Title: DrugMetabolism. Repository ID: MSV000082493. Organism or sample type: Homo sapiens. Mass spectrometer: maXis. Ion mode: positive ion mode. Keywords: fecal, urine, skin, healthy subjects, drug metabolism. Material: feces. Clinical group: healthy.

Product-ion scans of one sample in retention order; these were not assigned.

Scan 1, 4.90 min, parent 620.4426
620.4425; 100 / 540.0057; 25 / 477.9927; 10 / 558.0159; 6 / 393.9717; 5 / 321.2412; 4 / 476.0014; 3 / 333.9466; 3 / 413.9784; 3 / 455.9848; 3 / 541.0065; 3 / 269.9338; 3 / 289.9466; 3 / 415.9697; 2 / 373.9758; 2 / 329.9568; 2 / 274.9335; 2 / 309.9561; 2

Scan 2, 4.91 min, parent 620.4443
620.4437; 100 / 540.0070; 20 / 558.0167; 10 / 477.9922; 5 / 475.9958; 4 / 455.9912; 4 / 393.9696; 4 / 331.9536; 3 / 289.9444; 3 / 541.0081; 3 / 351.9626; 3 / 290.9255; 3 / 413.9813; 2 / 415.9692; 2 / 287.9520; 2 / 329.9586; 2 / 267.9431; 2 / 247.9325; 2

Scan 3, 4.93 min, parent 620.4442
620.4436; 100 / 540.0029; 24 / 477.9923; 7 / 558.0175; 6 / 393.9707; 4 / 475.9892; 3 / 415.9734; 3 / 291.9423; 3 / 331.9589; 2 / 455.9805; 2 / 541.0186; 2 / 227.9271; 2 / 349.9638; 2 / 373.9744; 2 / 413.9768; 2 / 520.0042; 2

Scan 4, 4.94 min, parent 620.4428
620.4439; 100 / 540.0078; 14 / 477.9890; 8 / 558.0220; 7 / 475.9949; 5 / 455.9829; 4 / 393.9733; 3 / 415.9700; 3 / 290.9315; 3 / 331.9535; 3 / 329.9583; 3 / 287.9475; 2 / 541.0073; 2 / 274.9349; 2 / 413.9838; 2 / 478.9938; 2

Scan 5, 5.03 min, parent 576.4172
576.4170; 100 / 337.1073; 3

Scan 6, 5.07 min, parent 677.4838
365.1357; 100 / 677.4819; 70 / 337.1032; 52 / 366.1373; 26 / 675.4434; 9 / 556.2096; 6 / 365.2188; 6 / 339.1093; 6 / 185.1524; 6 / 177.0867; 5 / 338.1076; 5 / 255.1008; 4 / 368.3503; 4 / 383.0498; 4 / 263.1302; 4 / 191.0390; 3 / 582.3428; 3 / 191.1255; 3

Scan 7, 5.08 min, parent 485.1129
485.1156; 100 / 482.3629; 7 / 223.0636; 6 / 271.3064; 5 / 482.3082; 5 / 126.1398; 4 / 483.3979; 4 / 225.0629; 4 / 226.0694; 4 / 467.3139; 4 / 482.4073; 4 / 209.0373; 4 / 466.3892; 4 / 449.2814; 3 / 483.3097; 3 / 465.3831; 3 / 177.1094; 3 / 482.8074; 3

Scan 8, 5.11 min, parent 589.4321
589.4318; 100 / 586.0431; 10 / 587.5589; 10 / 412.3817; 9 / 418.0334; 9 / 303.1737; 8 / 133.1041; 7 / 337.1036; 6 / 510.4025; 6 / 571.0313; 6 / 383.3291; 6 / 324.9917; 6 / 394.9500; 6 / 551.3375; 6 / 586.5080; 6 / 210.9292; 5 / 506.2092; 5 / 549.0173; 5

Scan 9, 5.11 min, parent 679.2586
365.1357; 100 / 677.4801; 57 / 337.1065; 54 / 366.1431; 27 / 338.1037; 7 / 367.1400; 7 / 634.3051; 6 / 677.4136; 6 / 175.1302; 5 / 339.1189; 4 / 676.4471; 4 / 510.2137; 4 / 677.3472; 4 / 227.0174; 4 / 249.0436; 3 / 351.2640; 3 / 363.2442; 3 / 385.2133; 3

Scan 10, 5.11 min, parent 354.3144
313.2880; 100 / 331.3035; 85 / 99.0612; 79 / 354.3153; 64 / 312.1277; 43 / 195.1767; 35 / 296.2831; 35 / 271.2485; 30 / 209.1317; 29 / 241.1931; 29 / 297.2487; 29 / 313.8769; 29 / 147.0827; 27 / 350.3359; 27 / 145.0867; 26 / 252.2755; 26 / 111.0541; 22 / 349.3129; 22

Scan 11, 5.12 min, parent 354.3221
313.2935; 100 / 354.3256; 66 / 333.3026; 33 / 331.3079; 31 / 131.0865; 26 / 149.0940; 24 / 352.2295; 22 / 85.0457; 22 / 277.8796; 22 / 330.8875; 22 / 127.0871; 19 / 79.0175; 18 / 271.0506; 17 / 75.0223; 16 / 111.1113; 15 / 263.2263; 15 / 129.0728; 14 / 287.0265; 14

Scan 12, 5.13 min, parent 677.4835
365.1351; 100 / 677.4849; 83 / 337.1057; 42 / 366.1379; 24 / 338.1010; 9 / 221.1056; 7 / 659.5644; 6 / 367.1342; 6 / 229.1081; 6 / 328.9325; 6 / 147.0865; 5 / 524.2867; 5 / 583.0472; 5 / 607.6949; 5 / 345.6831; 5 / 347.2356; 5 / 108.0850; 4 / 278.0365; 4

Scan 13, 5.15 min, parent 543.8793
337.1075; 100 / 292.2280; 92 / 157.1167; 71 / 215.1407; 71 / 316.9811; 65 / 360.2498; 60 / 371.2677; 58 / 541.4513; 58 / 233.1695; 56 / 476.9871; 54 / 268.9993; 52 / 483.3493; 52 / 187.1177; 50 / 293.1516; 48 / 115.9589; 46 / 389.2592; 46 / 269.1140; 44 / 291.2079; 44

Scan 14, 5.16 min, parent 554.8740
554.8740; 100 / 551.6340; 26 / 355.0695; 14 / 552.2753; 10 / 186.1255; 9 / 381.1754; 9 / 529.1466; 8 / 519.0493; 8 / 552.6246; 8 / 180.0056; 7 / 493.3322; 7 / 552.9276; 7 / 338.1176; 7 / 526.9985; 7 / 435.2191; 6 / 161.9899; 6 / 325.0348; 6 / 551.2524; 6

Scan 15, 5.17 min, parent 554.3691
554.3734; 100 / 551.6362; 19 / 550.6218; 5 / 551.2616; 4 / 552.2841; 4 / 551.0958; 4 / 540.3139; 3 / 434.9816; 3 / 552.6539; 3 / 431.0800; 3 / 132.9926; 3 / 371.3610; 3 / 495.6958; 3 / 225.0586; 3 / 175.1351; 3 / 215.0892; 3 / 245.0728; 3 / 261.0242; 3

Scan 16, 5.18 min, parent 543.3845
117.0870; 100 / 157.1019; 88 / 81.0266; 56 / 337.1018; 54 / 186.1286; 53 / 101.0932; 46 / 540.4530; 46 / 244.1680; 40 / 501.0128; 37 / 495.1726; 34 / 541.4477; 34 / 302.7202; 33 / 494.9828; 33 / 355.3318; 32 / 387.2400; 32 / 541.4113; 32 / 175.1290; 31 / 215.1457; 29

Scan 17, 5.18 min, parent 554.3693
554.3710; 100 / 551.6286; 27 / 217.0109; 7 / 552.2274; 7 / 263.0798; 6 / 427.8159; 6 / 231.0623; 5 / 552.6199; 5 / 287.0264; 5 / 346.4140; 5 / 356.0657; 5 / 499.1392; 5 / 537.6039; 5 / 196.0314; 4 / 550.6328; 4 / 551.2689; 4 / 425.1212; 4 / 537.2374; 4

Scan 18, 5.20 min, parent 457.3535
457.3524; 100 / 149.0588; 14 / 419.2404; 6 / 437.2348; 6 / 301.1996; 5 / 435.1730; 5 / 437.3372; 5 / 454.2221; 5 / 234.0859; 4 / 337.0317; 4 / 416.0643; 4 / 442.2155; 4 / 115.9618; 4 / 455.3531; 4 / 389.0366; 4 / 413.2668; 3 / 371.0331; 3

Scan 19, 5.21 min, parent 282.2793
282.2813; 100 / 81.0671; 18 / 248.2442; 17 / 149.1352; 14 / 243.2337; 13 / 137.0821; 11 / 142.1174; 11 / 135.1084; 10 / 83.0459; 10 / 83.0774; 9 / 111.1105; 8 / 133.9747; 8 / 175.8986; 8 / 207.1777; 8 / 227.2235; 8 / 139.1520; 8 / 225.1133; 8 / 172.0836; 7

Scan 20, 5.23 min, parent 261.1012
149.1014; 100 / 213.9292; 92 / 112.0178; 89 / 205.1076; 70 / 259.2089; 57 / 245.1899; 54

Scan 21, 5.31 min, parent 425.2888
425.2892; 100 / 365.1380; 12 / 224.8863; 7 / 282.2804; 5 / 377.9626; 5 / 401.1997; 5 / 371.2850; 5 / 363.6567; 5 / 334.7802; 5 / 95.0124; 4 / 423.3334; 4 / 399.1428; 4 / 380.9688; 4 / 328.1437; 4 / 389.2210; 4 / 407.4762; 3

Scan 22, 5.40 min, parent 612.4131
612.4160; 100 / 337.1033; 5 / 149.0569; 5 / 559.1414; 5 / 609.6279; 5 / 186.1076; 5 / 251.0868; 5 / 598.6080; 4 / 464.7368; 4 / 341.1559; 4 / 158.1260; 4 / 410.8885; 3 / 609.4303; 3 / 601.9178; 3 / 609.6824; 3 / 278.9057; 3 / 153.0696; 3 / 285.0053; 3

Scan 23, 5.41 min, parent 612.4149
612.4159; 100 / 355.0648; 4 / 610.6395; 4 / 244.1728; 3 / 186.1213; 3 / 357.0669; 3 / 609.9459; 3 / 297.0858; 3 / 544.3911; 3 / 337.1151; 3 / 360.7543; 2 / 271.8549; 2 / 296.0903; 2 / 369.1859; 2 / 372.1075; 2 / 525.1799; 2 / 87.0415; 2 / 167.0367; 2

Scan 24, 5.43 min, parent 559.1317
559.1315; 100 / 358.0667; 5 / 374.1023; 4 / 223.0640; 4 / 285.0136; 3 / 371.1016; 3 / 357.0685; 3 / 301.0536; 3 / 167.0550; 2 / 225.0037; 2 / 355.0660; 2 / 225.0607; 2 / 372.1107; 2 / 224.0876; 2 / 373.0933; 2 / 462.6536; 2 / 225.0905; 2 / 299.0791; 2

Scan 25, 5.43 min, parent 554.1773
371.1013; 100 / 355.0723; 95 / 551.6329; 73 / 223.0625; 70 / 372.1025; 44 / 299.0617; 34 / 225.0450; 29 / 357.0694; 22 / 356.0695; 20 / 300.0664; 17 / 373.0802; 16 / 224.0613; 15 / 550.6245; 15 / 266.9998; 14 / 281.0512; 12 / 286.0065; 11 / 373.1037; 11 / 226.0640; 10

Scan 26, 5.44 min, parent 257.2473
257.2499; 100 / 139.1094; 12 / 83.0758; 9 / 196.1408; 8 / 117.0874; 7 / 191.1695; 7 / 154.1371; 7 / 165.1651; 7 / 125.1297; 6 / 203.8827; 6 / 89.0511; 6 / 103.0691; 6 / 149.1223; 6 / 97.1008; 5 / 233.8868; 5 / 202.1446; 5 / 239.1476; 5 / 81.0669; 5

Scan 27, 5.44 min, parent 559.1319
559.1306; 100 / 357.0681; 7 / 372.1108; 7 / 251.1233; 6 / 416.1902; 6 / 82.9468; 5 / 357.1817; 5 / 155.0311; 5 / 401.1367; 5 / 231.0576; 4 / 374.9306; 4 / 409.2159; 4 / 411.2010; 4 / 335.1875; 4 / 198.9700; 3 / 215.1460; 3 / 267.1192; 3 / 297.0847; 3

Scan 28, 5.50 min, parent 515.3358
515.3373; 100 / 130.0986; 8 / 245.2269; 7 / 513.3813; 7 / 374.2265; 6 / 133.0850; 5 / 251.0576; 5 / 338.1038; 5 / 242.9484; 4 / 506.0804; 4 / 337.1075; 4 / 496.4268; 3

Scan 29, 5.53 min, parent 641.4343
641.4329; 100 / 638.6153; 9 / 612.4154; 8 / 283.2617; 6 / 639.2670; 5 / 284.2752; 5 / 594.9451; 4 / 180.1107; 4 / 447.8161; 4 / 227.0712; 4 / 161.0799; 4 / 117.0945; 4 / 512.1688; 4 / 391.3283; 3 / 494.1697; 3 / 638.3287; 3 / 159.1023; 3 / 294.9971; 3

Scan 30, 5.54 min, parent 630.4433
186.1251; 100 / 215.1448; 56 / 117.0885; 45 / 81.0260; 22 / 244.1669; 21 / 175.1308; 18 / 157.1009; 17 / 235.1609; 17 / 564.3772; 16 / 233.1746; 15 / 337.1036; 15 / 99.0769; 14 / 273.1891; 14 / 291.2196; 14 / 390.2547; 14 / 506.3099; 14 / 447.3014; 13 / 115.0746; 13

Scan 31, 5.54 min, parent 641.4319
641.4374; 100 / 365.1396; 8 / 311.2947; 6 / 638.9578; 6 / 165.1007; 5 / 616.3832; 5 / 117.0881; 4 / 124.9941; 4 / 620.5714; 4 / 634.3953; 4 / 331.2323; 4 / 254.0357; 4 / 638.6102; 4 / 453.6993; 4 / 157.1055; 4 / 337.1070; 3 / 637.5637; 3 / 283.9969; 3

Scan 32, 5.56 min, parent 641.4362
641.4364; 100 / 283.2629; 12 / 337.1082; 8 / 638.6134; 7 / 639.6094; 5 / 634.2615; 5 / 312.3161; 4 / 639.9168; 4 / 548.3025; 4 / 476.2037; 4 / 483.8294; 3 / 391.3005; 3 / 486.9923; 3 / 390.2453; 3 / 267.1387; 3 / 360.8812; 3 / 477.2080; 3 / 625.5544; 3

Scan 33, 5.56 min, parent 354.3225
331.3030; 100 / 354.3239; 44 / 131.0865; 30 / 313.2887; 29 / 332.3028; 26 / 95.0120; 12 / 167.1535; 11 / 185.1373; 10 / 349.3145; 10 / 298.0357; 9 / 166.0835; 8 / 76.0236; 8 / 87.0206; 8 / 113.0787; 8 / 129.0878; 7 / 137.1307; 7 / 177.0892; 6 / 101.0382; 6

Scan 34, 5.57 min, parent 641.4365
641.4327; 100 / 337.1070; 10 / 283.2643; 10 / 302.2158; 9 / 215.1449; 7 / 235.1643; 5 / 175.1316; 5 / 186.1294; 5 / 191.8983; 4 / 326.1708; 4 / 577.9611; 4 / 301.7144; 4 / 332.2153; 4 / 304.1490; 4 / 471.1996; 4 / 636.3553; 3 / 157.1053; 3 / 260.9599; 3

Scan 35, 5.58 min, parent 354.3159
331.3057; 100 / 354.3168; 34 / 313.2896; 33 / 332.3033; 16 / 295.2858; 12 / 147.0826; 11 / 141.1068; 9 / 129.0699; 8 / 317.0482; 8 / 311.2745; 6 / 263.0065; 6 / 126.0758; 6 / 314.2993; 5 / 333.3020; 5 / 97.0999; 5 / 181.0702; 5 / 235.9823; 5 / 294.1584; 5

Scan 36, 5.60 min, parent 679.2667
365.1367; 100 / 337.1069; 60 / 366.1393; 31 / 338.1089; 10 / 367.1428; 7 / 232.1298; 4 / 677.4490; 4 / 380.1302; 3 / 583.3082; 3 / 285.9654; 3 / 337.3140; 3 / 262.1960; 3 / 355.0774; 3 / 659.1966; 3 / 342.2236; 3 / 675.9289; 3 / 137.0541; 2 / 588.5839; 2

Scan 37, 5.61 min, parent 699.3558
337.1058; 100 / 338.1053; 16 / 697.6680; 14 / 509.9751; 12 / 445.1371; 11 / 687.0663; 11 / 101.0910; 11 / 131.0648; 10 / 572.3080; 10 / 343.2047; 10 / 333.2227; 9 / 311.2974; 9 / 246.8548; 8 / 370.3127; 8 / 445.2978; 7 / 355.0799; 7 / 429.3363; 7 / 222.1330; 6

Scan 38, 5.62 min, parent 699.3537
337.1053; 100 / 338.1099; 25 / 696.6392; 11 / 197.8469; 10 / 166.1274; 10 / 217.9164; 9 / 384.8057; 8 / 565.0714; 7 / 696.4257; 7 / 234.1509; 7 / 670.4695; 7 / 399.1065; 6 / 365.0833; 6 / 391.0395; 6 / 403.0841; 6 / 519.1699; 6 / 162.9016; 6 / 282.8201; 6

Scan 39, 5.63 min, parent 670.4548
670.4580; 100 / 667.4532; 11 / 668.4062; 11 / 176.1405; 7 / 110.0122; 7 / 337.1094; 6 / 662.9684; 6 / 217.1845; 5 / 503.0263; 5 / 539.0538; 5 / 198.0785; 5 / 299.1914; 5 / 414.2116; 5 / 606.7197; 5 / 502.7976; 4 / 579.3146; 4 / 668.6158; 4 / 298.9948; 4

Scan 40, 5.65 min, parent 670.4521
670.4533; 100 / 668.1357; 12 / 667.7908; 11 / 667.4548; 11 / 244.1661; 9 / 321.8659; 9 / 668.4576; 8 / 186.1149; 7 / 215.1539; 7 / 503.3125; 6 / 504.3230; 6 / 87.0399; 6 / 589.9945; 6 / 117.0970; 6 / 179.1031; 6 / 246.1343; 5 / 309.9987; 5 / 359.0439; 5

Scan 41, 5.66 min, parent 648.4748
337.1057; 100 / 117.0884; 15 / 338.1069; 14 / 233.1753; 10 / 204.1565; 7 / 108.0821; 6 / 175.1314; 6 / 195.1469; 4 / 166.1267; 3 / 137.1075; 2 / 87.0378; 2 / 262.1925; 2 / 99.0775; 2 / 115.0719; 2 / 176.1393; 2 / 338.0513; 2 / 645.0796; 1 / 101.0938; 1

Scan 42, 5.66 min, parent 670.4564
670.4568; 100 / 337.1017; 9 / 668.1212; 7 / 667.7849; 7 / 660.0264; 6 / 667.4600; 6 / 585.3529; 5 / 343.8388; 5 / 157.1044; 4 / 621.4780; 4 / 507.9319; 4 / 585.0906; 4 / 208.0280; 3 / 370.8109; 3 / 648.5065; 3 / 175.1329; 3 / 333.1651; 3 / 406.0789; 3

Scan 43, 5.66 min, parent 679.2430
365.1367; 100 / 337.1066; 78 / 366.1397; 34 / 338.1241; 8 / 519.2216; 5 / 630.4028; 5 / 525.6914; 4 / 401.7556; 4 / 513.3027; 4 / 87.0727; 3 / 162.9079; 3 / 364.2917; 3 / 520.1176; 3 / 118.0912; 3 / 443.2343; 3 / 491.9516; 3 / 517.3558; 3 / 574.0100; 3

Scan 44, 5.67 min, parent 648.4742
337.1061; 100 / 338.1121; 14 / 175.1310; 11 / 233.1746; 7 / 137.1037; 6 / 117.0855; 6 / 166.1280; 5 / 204.1596; 3 / 108.0804; 2 / 195.1337; 2 / 273.1871; 2 / 177.1363; 2 / 176.1557; 2 / 483.3601; 2 / 195.1513; 2 / 157.1195; 2 / 491.7708; 2 / 584.9975; 2

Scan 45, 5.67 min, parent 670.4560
670.4585; 100 / 667.4623; 9 / 337.1104; 7 / 667.7908; 6 / 216.1392; 4 / 417.2724; 4 / 353.1625; 4 / 606.5540; 4 / 660.9582; 4 / 643.5822; 3 / 588.0281; 3 / 668.1221; 3 / 667.6038; 3 / 149.0063; 3 / 648.1303; 3 / 291.2090; 3 / 333.1249; 3 / 668.7437; 3

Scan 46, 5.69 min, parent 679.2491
365.1369; 100 / 337.1043; 72 / 366.1379; 29 / 338.1172; 6 / 367.1410; 6 / 603.3036; 5 / 117.0915; 3 / 339.1140; 3 / 677.4446; 3 / 162.9065; 3 / 640.1983; 3 / 472.9583; 2 / 361.2537; 2 / 363.2988; 2 / 177.1062; 2 / 389.3179; 2 / 411.3243; 2 / 338.0702; 2

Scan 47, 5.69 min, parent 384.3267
384.3297; 100 / 338.3467; 16 / 163.1690; 9 / 99.0895; 8 / 287.2733; 7 / 153.1286; 7 / 223.0109; 7 / 161.9727; 6 / 382.3627; 6 / 382.0721; 6 / 257.0647; 6 / 381.8244; 6 / 361.7768; 5 / 203.0437; 5 / 382.1365; 5 / 313.1004; 5 / 336.0810; 5 / 229.0354; 4

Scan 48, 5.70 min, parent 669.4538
669.4515; 100 / 667.4659; 30 / 667.7899; 30 / 644.5898; 23 / 643.5877; 22 / 302.2095; 18 / 215.1431; 17 / 165.0500; 16 / 667.3999; 14 / 269.2122; 13 / 573.5011; 12 / 233.1753; 12 / 666.5817; 11 / 666.7245; 11 / 505.2020; 10 / 117.1065; 10 / 394.8298; 10 / 505.3313; 10

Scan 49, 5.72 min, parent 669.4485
669.4532; 100 / 391.3090; 19 / 311.2969; 18 / 649.6573; 17 / 355.2187; 16 / 215.1503; 15 / 225.1003; 15 / 666.9949; 15 / 372.8189; 14 / 375.8145; 14 / 667.7816; 14 / 185.0917; 13 / 198.1854; 13 / 208.1206; 13 / 231.1592; 13 / 507.2961; 13 / 507.4370; 13 / 643.5847; 13

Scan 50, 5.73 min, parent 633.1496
633.1502; 100 / 373.0870; 8 / 372.0941; 7 / 374.0968; 7 / 357.0667; 7 / 371.1006; 7 / 224.0659; 5 / 431.0812; 5 / 630.4458; 4 / 301.0575; 4 / 343.0076; 4 / 108.0923; 4 / 283.2576; 4 / 595.3557; 4 / 225.0618; 3 / 289.1479; 3 / 572.9838; 3 / 599.4651; 3

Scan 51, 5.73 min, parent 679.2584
365.1373; 100 / 337.1044; 60 / 366.1386; 23 / 338.1087; 10 / 137.1045; 3 / 192.1000; 3 / 321.2450; 3 / 677.5178; 3 / 353.2858; 2 / 343.8953; 2 / 522.0162; 2 / 113.1304; 2 / 366.1783; 2 / 338.2273; 2 / 117.0876; 2 / 326.9081; 2 / 369.2774; 2 / 497.9627; 2

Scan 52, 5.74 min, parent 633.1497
633.1500; 100 / 373.0988; 12 / 357.0667; 8 / 355.0763; 5 / 371.1053; 4 / 224.0636; 4 / 447.1135; 4 / 223.0594; 4 / 372.0993; 3 / 358.0676; 3 / 299.0858; 3 / 225.0539; 2 / 356.0695; 2 / 297.0807; 2 / 299.0589; 2 / 337.1162; 2 / 167.0584; 2 / 283.0529; 2

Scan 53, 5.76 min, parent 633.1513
633.1515; 100 / 373.0961; 10 / 371.0948; 8 / 225.0574; 8 / 137.1024; 6 / 268.9937; 5 / 87.0414; 5 / 337.1044; 5 / 117.0840; 5 / 355.0722; 4 / 224.0652; 4 / 233.1798; 4 / 299.0741; 4 / 368.7385; 4 / 372.1006; 4 / 630.3801; 4 / 133.0427; 3 / 631.4681; 3

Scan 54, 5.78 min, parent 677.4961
365.1375; 100 / 337.1063; 52 / 108.0823; 27 / 117.0889; 26 / 175.1317; 21 / 338.1082; 19 / 366.1393; 15 / 233.1725; 13 / 204.1470; 10 / 195.1387; 9 / 162.9043; 8 / 262.1943; 8 / 137.1089; 7 / 291.2199; 6 / 367.2714; 6 / 166.1293; 5 / 231.1601; 5 / 291.7225; 5

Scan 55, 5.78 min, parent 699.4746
699.4811; 100 / 337.0996; 11 / 186.1220; 8 / 244.1627; 7 / 215.1541; 5 / 691.7343; 5 / 338.1101; 4 / 697.0099; 4 / 222.1502; 4 / 487.2791; 4 / 101.0923; 4 / 430.0883; 4 / 206.1353; 4 / 273.1880; 4 / 527.1860; 4 / 215.1321; 4 / 313.1938; 4 / 448.2902; 4

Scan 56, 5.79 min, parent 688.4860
186.1244; 100 / 244.1638; 53 / 273.1891; 53 / 117.0877; 41 / 233.1784; 38 / 175.1298; 37 / 157.1225; 32 / 505.3387; 30 / 81.0268; 27 / 309.2316; 25 / 215.1485; 23 / 206.1400; 20 / 563.3817; 17 / 621.4351; 16 / 331.2276; 16 / 389.2537; 16 / 407.3051; 14 / 447.2925; 14

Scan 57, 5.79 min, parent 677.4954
365.1371; 100 / 337.1034; 51 / 175.1328; 28 / 233.1784; 22 / 366.1427; 13 / 108.0826; 11 / 117.0866; 11 / 204.1539; 10 / 367.1477; 9 / 195.1431; 9 / 137.1069; 9 / 166.1255; 9 / 338.1163; 8 / 115.0737; 7 / 367.2664; 6 / 101.0917; 6 / 291.2165; 5 / 87.0400; 5

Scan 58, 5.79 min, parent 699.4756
699.4737; 100 / 337.1127; 8 / 117.0874; 7 / 563.3813; 3 / 443.9305; 3 / 365.1975; 2 / 690.4214; 2 / 133.0850; 2 / 193.0946; 2 / 215.1896; 2 / 341.0092; 2 / 193.1217; 2 / 186.1247; 2 / 312.1946; 2 / 505.3587; 2 / 244.1685; 2 / 358.1521; 2 / 385.1078; 2

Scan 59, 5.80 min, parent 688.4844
117.0892; 100 / 244.1641; 96 / 273.1842; 72 / 175.1266; 72 / 186.1238; 64 / 302.2058; 64 / 215.1437; 53 / 99.0779; 43 / 233.1781; 42 / 447.2930; 39 / 564.3956; 32 / 563.3699; 28 / 389.2488; 27 / 251.1819; 27 / 157.1193; 26 / 101.0927; 23 / 302.7099; 23 / 360.2564; 21

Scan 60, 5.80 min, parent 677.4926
365.1393; 100 / 337.1083; 68 / 175.1322; 58 / 366.1385; 31 / 204.1553; 27 / 117.0896; 26 / 233.1772; 23 / 108.0824; 22 / 338.1078; 19 / 115.0734; 14 / 166.1284; 12 / 157.1225; 10 / 99.0751; 9 / 309.2272; 9 / 101.0925; 9 / 176.1401; 8 / 292.2243; 8 / 137.1051; 6
